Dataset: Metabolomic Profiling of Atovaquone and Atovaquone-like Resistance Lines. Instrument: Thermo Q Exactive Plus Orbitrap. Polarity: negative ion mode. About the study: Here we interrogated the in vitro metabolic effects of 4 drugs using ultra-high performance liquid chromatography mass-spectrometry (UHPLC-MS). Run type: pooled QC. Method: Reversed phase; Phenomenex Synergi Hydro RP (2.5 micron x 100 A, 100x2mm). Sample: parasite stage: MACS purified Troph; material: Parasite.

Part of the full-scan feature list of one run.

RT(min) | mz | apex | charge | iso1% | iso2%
6.89 | 194.966 | 1.3e5 | - | - | -
6.89 | 292.870 | 1.0e5 | - | - | -
6.89 | 96.950 | 1.0e5 | - | - | -
6.90 | 194.973 | 3.1e5 | - | - | -
6.90 | 96.959 | 2.8e5 | - | - | -
6.91 | 292.976 | 9.4e4 | - | - | -
6.92 | 96.960 | 5.9e5 | - | - | -
6.93 | 96.953 | 2.3e5 | - | - | -
6.93 | 96.942 | 1.2e5 | - | - | -
6.94 | 96.986 | 2.6e5 | - | - | -
6.95 | 96.960 | 5.9e5 | - | - | -
6.95 | 96.950 | 1.5e5 | - | - | -
6.96 | 194.917 | 3.3e5 | - | - | -
6.96 | 292.872 | 1.2e5 | - | - | -
6.97 | 96.963 | 5.3e5 | - | - | -
6.97 | 96.976 | 3.9e5 | - | - | -
6.97 | 541.788 | 1.6e5 | - | - | -
6.97 | 292.975 | 1.6e5 | - | - | -
6.97 | 722.777 | 8.7e4 | - | - | -
6.98 | 132.946 | 4.3e5 | - | - | -
6.98 | 194.973 | 4.0e5 | - | - | -
6.98 | 119.035 | 2.8e5 | - | - | -
6.99 | 736.978 | 1.4e5 | - | - | -
6.99 | 198.899 | 1.0e5 | - | - | -
7.00 | 639.001 | 1.8e5 | - | - | -
7.00 | 281.124 | 8.6e4 | - | - | -
7.01 | 198.893 | 2.6e5 | - | - | -
7.02 | 96.952 | 4.1e5 | - | - | -
7.02 | 96.957 | 3.8e5 | - | - | -
7.02 | 96.986 | 3.5e5 | - | - | -
7.02 | 96.834 | 2.5e5 | - | - | -
7.02 | 215.965 | 1.1e5 | - | - | -
7.03 | 194.897 | 1.6e5 | - | - | -
7.03 | 96.956 | 1.6e5 | - | - | -
7.04 | 96.987 | 3.1e5 | - | - | -
7.04 | 667.059 | 2.6e5 | 1 | 19 | -
7.04 | 134.943 | 2.0e5 | - | - | -
7.04 | 96.950 | 1.7e5 | - | - | -
7.04 | 96.984 | 1.4e5 | - | - | -
7.04 | 114.934 | 5.9e5 | - | - | -
7.04 | 443.047 | 4.6e5 | - | - | -
7.04 | 531.125 | 4.4e5 | 1 | 16 | -
7.04 | 569.081 | 3.6e5 | 1 | 14 | -
7.04 | 132.923 | 3.4e5 | - | - | -
7.04 | 765.035 | 2.7e5 | - | - | -
7.04 | 541.024 | 2.4e5 | - | - | -
7.04 | 171.139 | 2.1e5 | - | - | -
7.04 | 134.047 | 1.1e5 | - | - | -
7.04 | 178.884 | 1.1e5 | - | - | -
7.04 | 101.061 | 1.0e5 | - | - | -
7.04 | 227.005 | 9.8e4 | - | - | -
7.05 | 178.972 | 5.9e5 | - | - | -
7.05 | 96.982 | 5.2e5 | - | - | -
7.05 | 96.957 | 3.9e5 | - | - | -
7.05 | 159.102 | 3.4e5 | - | - | -
7.05 | 156.103 | 2.1e5 | - | - | -
7.05 | 304.115 | 2.0e5 | - | - | -
7.05 | 96.996 | 1.7e5 | - | - | -
7.05 | 97.106 | 1.3e5 | - | - | -
7.05 | 402.092 | 1.3e5 | - | - | -
7.05 | 254.913 | 8.8e4 | - | - | -
7.06 | 716.006 | 1.3e5 | - | - | -
7.06 | 349.047 | 8.9e4 | - | - | -
7.07 | 96.952 | 3.6e5 | - | - | -
7.07 | 119.035 | 2.7e5 | - | - | -
7.07 | 251.070 | 2.3e5 | - | - | -
7.07 | 96.990 | 1.8e5 | - | - | -
7.07 | 300.909 | 9.2e4 | - | - | -
7.08 | 201.017 | 1.1e5 | - | - | -
7.09 | 96.953 | 3.5e5 | - | - | -
7.11 | 97.974 | 3.5e5 | - | - | -
7.11 | 496.863 | 3.4e5 | - | - | -
7.11 | 96.950 | 2.0e5 | - | - | -
7.11 | 177.940 | 1.3e5 | - | - | -
7.12 | 114.934 | 6.7e5 | - | - | -
7.12 | 132.946 | 6.2e5 | - | - | -
7.12 | 96.986 | 5.3e5 | - | - | -
7.12 | 398.886 | 3.5e5 | - | - | -
7.12 | 194.966 | 2.2e5 | - | - | -
7.12 | 194.995 | 2.1e5 | - | - | -
7.12 | 97.105 | 1.7e5 | - | - | -
7.12 | 97.059 | 1.3e5 | - | - | -
7.12 | 96.942 | 1.3e5 | - | - | -
7.12 | 194.906 | 1.1e5 | - | - | -
7.12 | 121.969 | 8.7e4 | - | - | -
7.13 | 118.927 | 3.9e5 | - | - | -
7.13 | 490.881 | 2.4e5 | - | - | -
7.13 | 122.966 | 2.2e5 | - | - | -
7.13 | 782.808 | 1.7e5 | - | - | -
7.13 | 176.912 | 1.2e5 | - | - | -
7.14 | 392.904 | 6.6e5 | - | - | -
7.14 | 757.920 | 2.4e5 | - | - | -
7.14 | 495.866 | 1.0e5 | - | - | -
7.15 | 180.088 | 3.6e5 | - | - | -
7.15 | 293.927 | 3.4e5 | - | - | -
7.15 | 156.103 | 2.0e5 | - | - | -
7.15 | 537.738 | 1.9e5 | - | - | -
7.15 | 99.926 | 1.2e5 | - | - | -
7.16 | 139.980 | 4.5e5 | - | - | -
7.16 | 176.056 | 2.6e5 | - | - | -
7.16 | 116.921 | 2.3e5 | - | - | -
7.16 | 194.976 | 2.0e5 | - | - | -
7.16 | 194.994 | 2.0e5 | - | - | -
7.16 | 220.943 | 1.9e5 | - | - | -
7.16 | 588.858 | 1.8e5 | - | - | -
7.16 | 135.045 | 1.7e5 | - | - | -
7.16 | 133.014 | 1.7e5 | - | - | -
7.16 | 194.559 | 1.3e5 | - | - | -
7.17 | 527.034 | 1.1e5 | - | - | -
7.17 | 625.012 | 1.1e5 | - | - | -
7.18 | 157.123 | 3.8e5 | - | - | -
7.18 | 194.981 | 1.6e5 | - | - | -
7.18 | 194.909 | 1.0e5 | - | - | -
7.19 | 722.989 | 1.7e5 | - | - | -
7.19 | 101.061 | 1.1e5 | - | - | -
7.19 | 176.912 | 1.1e5 | - | - | -
7.20 | 96.986 | 3.7e5 | - | - | -
7.20 | 131.944 | 3.5e5 | - | - | -
7.20 | 194.901 | 3.2e5 | - | - | -
7.20 | 624.800 | 2.0e5 | - | - | -
7.20 | 115.076 | 1.8e5 | - | - | -
7.20 | 96.989 | 1.7e5 | - | - | -
7.20 | 96.983 | 1.4e5 | - | - | -
7.20 | 292.972 | 1.3e5 | - | - | -
7.21 | 96.987 | 3.2e5 | - | - | -
7.21 | 343.020 | 3.0e5 | - | - | -
7.21 | 391.904 | 1.4e5 | - | - | -
7.21 | 96.996 | 1.3e5 | - | - | -
7.21 | 195.952 | 1.3e5 | - | - | -
7.22 | 96.953 | 3.1e5 | - | - | -
7.22 | 113.926 | 1.1e5 | - | - | -
7.23 | 96.960 | 6.2e5 | - | - | -
7.23 | 96.961 | 2.7e5 | - | - | -
7.23 | 96.982 | 2.0e5 | - | - | -
7.23 | 128.950 | 1.3e5 | - | - | -
7.23 | 96.942 | 1.3e5 | - | - | -
7.24 | 194.973 | 3.7e5 | - | - | -
7.24 | 116.921 | 2.3e5 | - | - | -
7.25 | 118.927 | 3.1e5 | - | - | -
7.25 | 706.812 | 1.8e5 | - | - | -
7.25 | 292.975 | 1.5e5 | - | - | -
7.26 | 155.071 | 1.9e5 | - | - | -
7.26 | 232.119 | 1.3e5 | - | - | -
7.26 | 194.919 | 2.2e5 | - | - | -
7.26 | 96.981 | 1.8e5 | - | - | -
7.27 | 101.934 | 2.1e5 | - | - | -
7.27 | 319.043 | 1.3e5 | - | - | -
7.28 | 172.098 | 1.9e5 | - | - | -
7.28 | 553.956 | 9.2e4 | 1 | 59 | -
7.29 | 650.930 | 4.8e5 | - | - | -
7.29 | 140.986 | 4.2e5 | - | - | -
7.29 | 237.061 | 1.4e5 | - | - | -
7.29 | 96.990 | 9.7e4 | - | - | -
7.30 | 121.031 | 1.1e5 | - | - | -
7.31 | 308.978 | 1.8e5 | - | - | -
7.32 | 211.001 | 4.8e5 | 1 | 5 | -
7.32 | 216.961 | 4.0e5 | - | - | -
7.32 | 748.907 | 1.8e5 | - | - | -
7.32 | 672.911 | 1.4e5 | - | - | -
7.32 | 715.005 | 1.0e5 | - | - | -
7.32 | 199.001 | 8.5e4 | - | - | -
7.33 | 159.939 | 4.7e5 | - | - | -
7.33 | 574.935 | 3.0e5 | - | - | -
7.33 | 358.948 | 2.4e5 | - | - | -
7.33 | 617.029 | 2.1e5 | - | - | -
7.33 | 428.847 | 1.5e5 | - | - | -
7.35 | 96.986 | 9.0e4 | - | - | -
7.36 | 476.958 | 2.3e5 | - | - | -
7.37 | 618.983 | 2.1e5 | 1 | 14 | -
7.37 | 285.255 | 1.1e5 | - | - | -
7.37 | 194.906 | 1.1e5 | - | - | -
7.38 | 716.960 | 1.2e5 | 1 | 22 | -
7.39 | 330.870 | 1.8e5 | - | - | -
7.40 | 423.030 | 4.5e5 | 1 | 14 | 5
7.40 | 172.134 | 2.7e5 | 1 | 9 | -
7.40 | 521.006 | 2.0e5 | - | - | -
7.40 | 174.113 | 2.0e5 | - | - | -
7.40 | 291.989 | 1.9e5 | - | - | -
7.40 | 234.134 | 1.4e5 | - | - | -
7.41 | 143.107 | 1.9e5 | - | - | -
7.41 | 96.980 | 1.7e5 | - | - | -
7.41 | 96.976 | 1.1e5 | - | - | -
7.42 | 254.959 | 6.3e5 | 1 | 5 | -
7.42 | 292.915 | 2.7e5 | - | - | -
7.42 | 249.978 | 2.4e5 | - | - | -
7.42 | 198.918 | 2.2e5 | - | - | -
7.42 | 214.181 | 1.3e5 | - | - | -
7.42 | 212.910 | 1.2e5 | - | - | -
7.43 | 304.230 | 1.7e5 | 1 | 21 | -
7.43 | 232.975 | 1.4e5 | - | - | -
7.43 | 336.887 | 9.7e4 | - | - | -
7.43 | 434.864 | 9.5e4 | - | - | -
7.44 | 191.073 | 2.0e5 | - | - | -
7.44 | 204.124 | 1.9e5 | - | - | -
7.44 | 378.981 | 1.9e5 | - | - | -
7.44 | 263.993 | 1.6e5 | - | - | -
7.44 | 175.097 | 1.2e5 | - | - | -
7.45 | 180.088 | 3.5e5 | - | - | -
7.45 | 112.985 | 1.6e5 | - | - | -
7.45 | 349.054 | 1.5e5 | - | - | -
7.45 | 100.040 | 1.0e5 | - | - | -
7.45 | 272.187 | 9.3e4 | - | - | -
7.46 | 274.104 | 2.7e5 | 1 | 12 | -
7.46 | 372.081 | 1.0e5 | - | - | -
7.46 | 341.025 | 9.7e4 | - | - | -
7.47 | 230.869 | 3.7e5 | - | - | -
7.47 | 116.921 | 2.1e5 | - | - | -
7.47 | 200.859 | 2.0e5 | - | - | -
7.47 | 210.901 | 1.6e5 | - | - | -
7.47 | 386.114 | 1.3e5 | - | - | -
7.47 | 296.820 | 1.1e5 | 1 | 21 | -
7.47 | 384.148 | 9.1e4 | - | - | -
7.47 | 231.869 | 9.1e4 | - | - | -
7.48 | 162.931 | 5.8e5 | - | - | -
7.48 | 402.092 | 4.5e5 | 1 | 12 | -
7.48 | 164.927 | 3.0e5 | - | - | -
7.48 | 117.036 | 2.8e5 | - | - | -
7.48 | 119.032 | 2.7e5 | - | - | -
7.48 | 137.043 | 1.7e5 | - | - | -
7.48 | 348.158 | 1.7e5 | - | - | -
7.48 | 118.924 | 1.3e5 | - | - | -
7.48 | 108.012 | 1.1e5 | - | - | -
7.48 | 107.013 | 1.1e5 | - | - | -
7.48 | 153.015 | 9.4e4 | - | - | -
7.48 | 163.039 | 9.1e4 | - | - | -
7.49 | 122.976 | 5.5e5 | - | - | -
7.49 | 142.972 | 3.4e5 | - | - | -
7.49 | 273.218 | 2.3e5 | - | - | -
7.49 | 144.968 | 2.1e5 | - | - | -
7.49 | 109.008 | 2.0e5 | - | - | -
7.49 | 139.038 | 2.0e5 | - | - | -
7.49 | 129.015 | 1.8e5 | - | - | -
7.49 | 331.260 | 1.8e5 | - | - | -
7.49 | 280.239 | 1.4e5 | - | - | -
7.49 | 149.042 | 1.3e5 | - | - | -
7.49 | 111.007 | 1.2e5 | - | - | -
7.49 | 190.970 | 1.2e5 | - | - | -
7.49 | 275.198 | 1.1e5 | - | - | -
7.49 | 165.034 | 1.0e5 | - | - | -
7.49 | 111.004 | 1.0e5 | - | - | -
7.49 | 125.023 | 9.5e4 | - | - | -
7.49 | 141.976 | 8.9e4 | - | - | -
7.50 | 119.035 | 5.5e5 | - | - | -
7.50 | 191.020 | 4.0e5 | - | - | -
7.50 | 164.957 | 2.4e5 | - | - | -
7.50 | 85.008 | 2.1e5 | - | - | -
7.50 | 484.986 | 1.5e5 | - | - | -
7.50 | 133.014 | 1.5e5 | - | - | -
7.50 | 201.017 | 1.2e5 | - | - | -
7.50 | 260.975 | 8.7e4 | - | - | -
7.51 | 127.001 | 3.8e5 | - | - | -
7.51 | 208.952 | 3.6e5 | - | - | -
7.51 | 234.976 | 3.5e5 | - | - | -
7.51 | 88.988 | 1.8e5 | - | - | -
7.51 | 236.971 | 1.5e5 | - | - | -
7.51 | 223.020 | 1.4e5 | - | - | -
7.51 | 202.987 | 1.2e5 | - | - | -
7.51 | 213.071 | 1.1e5 | - | - | -
7.51 | 549.062 | 8.7e4 | - | - | -
7.52 | 284.155 | 6.6e5 | 1 | 15 | 66
7.52 | 265.169 | 5.6e5 | 1 | 14 | 32
7.52 | 110.976 | 4.9e5 | - | - | -
7.52 | 193.035 | 3.9e5 | 1 | 6 | 29
7.52 | 249.174 | 3.6e5 | 1 | 12 | 37
7.52 | 211.074 | 3.4e5 | - | - | -
7.52 | 164.889 | 2.9e5 | - | - | -
7.52 | 162.893 | 2.5e5 | - | - | -
7.52 | 162.888 | 2.2e5 | - | - | -
7.52 | 161.889 | 2.0e5 | - | - | -
7.52 | 160.893 | 1.9e5 | - | - | -
7.52 | 159.894 | 1.8e5 | - | - | -
7.52 | 158.890 | 1.5e5 | - | - | -
7.52 | 156.895 | 1.4e5 | - | - | -
7.52 | 149.045 | 1.2e5 | - | - | -
7.52 | 208.074 | 1.2e5 | - | - | -
7.52 | 210.090 | 1.2e5 | - | - | -
7.52 | 163.890 | 1.2e5 | - | - | -
7.52 | 166.891 | 1.1e5 | - | - | -
7.52 | 204.904 | 1.1e5 | - | - | -
7.52 | 158.893 | 1.0e5 | - | - | -
7.52 | 161.894 | 1.0e5 | - | - | -
7.52 | 160.889 | 1.0e5 | - | - | -
7.52 | 164.895 | 1.0e5 | - | - | -
7.52 | 288.149 | 9.8e4 | - | - | -
7.52 | 322.171 | 9.5e4 | - | - | -
7.52 | 250.158 | 9.3e4 | - | - | -
7.52 | 248.142 | 9.2e4 | - | - | -
7.52 | 230.914 | 9.0e4 | - | - | -
7.53 | 155.866 | 5.2e5 | - | - | -
7.53 | 270.139 | 5.1e5 | 1 | 13 | 64
7.53 | 156.925 | 4.3e5 | - | - | -
7.53 | 118.969 | 1.5e5 | - | - | -
7.53 | 328.937 | 1.2e5 | - | - | -
7.53 | 178.858 | 1.1e5 | - | - | -
7.53 | 157.862 | 9.4e4 | - | - | -
7.54 | 154.869 | 4.3e5 | - | - | -
7.54 | 116.972 | 4.1e5 | - | - | -
7.54 | 192.958 | 2.1e5 | - | - | -
7.54 | 340.995 | 1.6e5 | - | - | -
7.54 | 424.966 | 1.3e5 | - | - | -
7.54 | 489.041 | 9.3e4 | - | - | -
7.55 | 152.872 | 5.8e5 | - | - | -
7.55 | 399.948 | 3.1e5 | 1 | 18 | 66
7.55 | 252.905 | 1.9e5 | - | - | -
7.55 | 193.815 | 1.6e5 | - | - | -
7.55 | 138.890 | 1.6e5 | - | - | -
7.55 | 176.859 | 1.0e5 | - | - | -
7.55 | 218.107 | 8.5e4 | - | - | -
7.56 | 272.089 | 3.8e5 | 1 | 10 | -
7.56 | 201.802 | 3.1e5 | - | - | -
7.56 | 294.999 | 3.1e5 | - | - | -
7.56 | 264.988 | 2.6e5 | - | - | -
7.56 | 290.088 | 2.1e5 | 1 | 13 | -
7.56 | 252.844 | 2.0e5 | - | - | -
7.56 | 190.905 | 1.5e5 | - | - | -
7.56 | 192.902 | 1.3e5 | - | - | -
7.56 | 316.981 | 1.3e5 | - | - | -
7.56 | 249.845 | 1.2e5 | - | - | -
7.56 | 246.845 | 1.2e5 | - | - | -
7.56 | 160.842 | 1.1e5 | - | - | -
7.56 | 248.844 | 9.4e4 | - | - | -
7.56 | 296.996 | 8.8e4 | - | - | -
7.56 | 286.970 | 8.6e4 | - | - | -
7.57 | 326.065 | 6.4e5 | 1 | 12 | 32
7.57 | 238.796 | 6.1e5 | - | - | -
7.57 | 236.796 | 4.2e5 | - | - | -
7.57 | 235.797 | 3.8e5 | - | - | -
7.57 | 240.798 | 2.7e5 | - | - | -
7.57 | 237.797 | 2.6e5 | - | - | -
7.58 | 178.859 | 3.9e5 | - | - | -
7.58 | 177.860 | 3.8e5 | - | - | -
7.58 | 174.861 | 3.7e5 | - | - | -
7.58 | 182.861 | 2.5e5 | - | - | -
7.58 | 179.860 | 2.3e5 | - | - | -
7.58 | 176.859 | 1.9e5 | - | - | -
7.58 | 206.870 | 1.8e5 | - | - | -
7.58 | 155.011 | 1.7e5 | - | - | -
7.59 | 180.856 | 1.3e5 | - | - | -
7.60 | 180.859 | 5.9e5 | - | - | -
7.60 | 182.856 | 1.9e5 | - | - | -
7.60 | 179.857 | 1.3e5 | - | - | -
7.62 | 205.095 | 9.2e4 | - | - | -
7.63 | 177.040 | 5.8e5 | - | - | -
7.63 | 228.965 | 3.4e5 | - | - | -
7.63 | 162.842 | 1.3e5 | - | - | -
7.64 | 127.017 | 1.7e5 | - | - | -
7.65 | 366.960 | 1.6e5 | - | - | -
7.66 | 148.864 | 1.3e5 | - | - | -
7.66 | 270.931 | 1.0e5 | - | - | -
7.67 | 290.965 | 1.9e5 | - | - | -
7.67 | 198.017 | 9.4e4 | - | - | -
7.67 | 388.942 | 9.2e4 | - | - | -
7.68 | 228.965 | 4.9e5 | - | - | -
7.68 | 127.017 | 2.2e5 | - | - | -
7.68 | 230.962 | 1.6e5 | - | - | -
7.69 | 116.035 | 2.8e5 | 1 | 7 | -
7.69 | 182.022 | 1.6e5 | - | - | -
7.70 | 124.991 | 1.7e5 | - | - | -
7.71 | 203.098 | 4.4e5 | 1 | 5 | -
7.71 | 89.015 | 9.9e4 | - | - | -
7.72 | 89.015 | 1.6e5 | - | - | -
7.73 | 319.043 | 3.2e5 | 1 | 11 | -
7.74 | 89.032 | 2.4e5 | - | - | -
7.74 | 89.030 | 1.2e5 | - | - | -
7.75 | 260.088 | 4.2e5 | 1 | 10 | -
7.75 | 89.015 | 1.9e5 | - | - | -
7.75 | 162.839 | 1.0e5 | - | - | -
7.75 | 126.004 | 9.3e4 | - | - | -
7.76 | 290.088 | 1.5e5 | 1 | 16 | -
7.76 | 89.030 | 1.4e5 | - | - | -
7.76 | 89.009 | 9.1e4 | - | - | -
7.77 | 362.167 | 1.8e5 | 1 | 13 | -
7.79 | 144.035 | 5.9e5 | 1 | 5 | 64
7.79 | 229.083 | 4.0e5 | 1 | 12 | -
7.79 | 255.098 | 3.1e5 | 1 | 10 | 34
7.79 | 253.101 | 3.1e5 | - | - | -
7.79 | 364.164 | 2.3e5 | 1 | 15 | 57
7.79 | 162.842 | 1.9e5 | - | - | -
7.79 | 164.839 | 1.8e5 | - | - | -
7.79 | 313.057 | 9.3e4 | - | - | -
7.80 | 148.864 | 2.6e5 | - | - | -
7.80 | 114.019 | 1.8e5 | - | - | -
7.80 | 329.039 | 1.4e5 | - | - | -
7.81 | 439.096 | 2.8e5 | 1 | 14 | 11
7.82 | 89.033 | 1.7e5 | - | - | -
7.82 | 89.017 | 1.4e5 | - | - | -
7.83 | 315.058 | 5.7e5 | 1 | 10 | -
7.83 | 193.002 | 2.4e5 | - | - | -
7.83 | 271.051 | 1.2e5 | - | - | -
7.83 | 194.999 | 8.5e4 | - | - | -
7.84 | 119.035 | 4.9e5 | 1 | 4 | -
7.84 | 239.044 | 4.5e5 | - | - | -
7.84 | 255.002 | 3.8e5 | - | - | -
7.84 | 269.054 | 3.5e5 | - | - | -
7.84 | 420.226 | 2.7e5 | 1 | 17 | 50
7.84 | 418.229 | 2.1e5 | 1 | 18 | -
7.84 | 114.020 | 2.0e5 | - | - | -
7.84 | 158.022 | 1.9e5 | - | - | -
7.84 | 236.796 | 1.5e5 | - | - | -
7.84 | 214.984 | 1.5e5 | - | - | -
